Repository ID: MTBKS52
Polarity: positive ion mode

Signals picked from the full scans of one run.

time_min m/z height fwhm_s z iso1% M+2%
7.08 509.132 1.1e1 4 - - -
7.08 428.015 8.1e0 3 - - -
7.09 143.040 9.1e0 6 - - -
7.09 112.961 1.4e1 6 - - -
7.10 111.518 1.1e1 4 - - -
7.11 128.950 5.6e1 23 - - -
7.11 171.996 1.6e1 6 - - -
7.11 130.005 1.4e1 4 - - -
7.11 1461.404 7.1e0 4 - - -
7.14 712.193 2.0e1 2 - - -
7.15 374.287 5.6e1 5 - - -
7.15 159.117 2.7e1 7 - - -
7.15 311.220 1.8e1 4 - - -
7.15 266.057 5.4e1 6 - - -
7.15 385.151 4.4e1 6 - - -
7.15 352.221 4.1e1 4 - - -
7.16 257.188 3.1e1 6 - - -
7.16 159.114 2.4e1 3 - - -
7.16 130.011 1.3e1 5 - - -
7.17 177.125 2.5e1 6 - - -
7.18 307.078 2.8e1 4 - - -
7.18 145.929 1.6e1 6 - - -
7.19 692.342 8.5e0 4 - - -
7.20 171.095 6.1e0 3 - - -
7.21 100.505 1.7e1 12 - - -
7.22 186.956 4.2e1 4 - - -
7.22 110.018 2.4e1 10 - - -
7.22 171.990 1.6e1 7 - - -
7.23 154.986 1.6e1 5 - - -
7.23 112.957 1.4e1 3 - - -
7.24 130.968 5.4e1 4 - - -
7.25 112.012 2.7e1 7 - - -
7.26 110.015 2.3e1 8 - - -
7.26 145.929 1.5e1 4 - - -
7.26 117.959 9.9e0 5 - - -
7.26 140.995 8.6e0 5 - - -
7.28 158.002 3.5e1 10 - - -
7.28 114.968 1.7e1 4 - - -
7.29 100.008 6.1e0 2 - - -
7.30 143.956 1.6e1 5 - - -
